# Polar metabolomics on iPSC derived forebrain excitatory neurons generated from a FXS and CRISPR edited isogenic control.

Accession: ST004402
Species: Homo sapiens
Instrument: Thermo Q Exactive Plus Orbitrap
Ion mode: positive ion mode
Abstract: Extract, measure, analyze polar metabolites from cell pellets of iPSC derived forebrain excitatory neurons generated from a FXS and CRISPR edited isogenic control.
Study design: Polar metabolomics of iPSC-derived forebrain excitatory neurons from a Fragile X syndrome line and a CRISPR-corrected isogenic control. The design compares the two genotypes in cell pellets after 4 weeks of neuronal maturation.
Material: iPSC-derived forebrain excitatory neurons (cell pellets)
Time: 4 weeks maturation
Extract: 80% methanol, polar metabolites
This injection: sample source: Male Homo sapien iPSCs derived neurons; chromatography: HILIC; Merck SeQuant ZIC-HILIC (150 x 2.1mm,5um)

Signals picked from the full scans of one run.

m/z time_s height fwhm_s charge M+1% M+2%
365.105 412 2.1e5 26 - - -
253.116 412 1.4e5 13 - - -
216.066 412 1.2e5 27 - - -
70.071 412 1.1e5 14 - - -
142.086 413 1.5e5 55 - - -
116.681 413 1.4e5 17 - - -
79.042 415 3.3e5 24 - - -
499.207 415 2.5e5 11 - - -
194.048 415 1.3e5 20 - - -
71.073 415 1.1e5 19 - - -
412.130 415 1.0e5 10 - - -
297.079 416 3.8e5 19 - - -
71.063 416 3.3e5 16 - - -
287.053 416 1.9e5 10 - - -
155.557 416 1.9e5 13 - - -
115.465 416 1.3e5 10 - - -
142.948 416 1.1e5 56 - - -
116.032 418 4.3e5 19 - - -
91.055 418 2.9e5 13 - - -
231.134 418 1.2e5 20 - - -
161.038 418 1.0e5 14 - - -
445.164 419 4.6e5 27 - - -
123.044 419 4.1e5 17 - - -
327.158 419 3.8e5 26 1 20 -
119.049 419 2.9e5 17 - - -
208.133 419 1.1e5 37 - - -
220.093 419 1.0e5 14 - - -
147.044 421 2.4e5 16 - - -
241.154 421 2.1e5 27 - - -
213.160 421 1.1e5 10 - - -
461.138 421 8.5e4 9 - - -
97.040 421 6.7e4 42 - - -
130.086 422 3.0e5 52 - - -
201.087 422 1.3e5 14 - - -
121.076 422 1.1e5 6 - - -
95.050 422 1.0e5 13 - - -
354.168 422 7.1e4 10 - - -
226.045 423 2.8e5 20 - - -
262.077 423 1.4e5 14 - - -
118.065 423 1.1e5 46 - - -
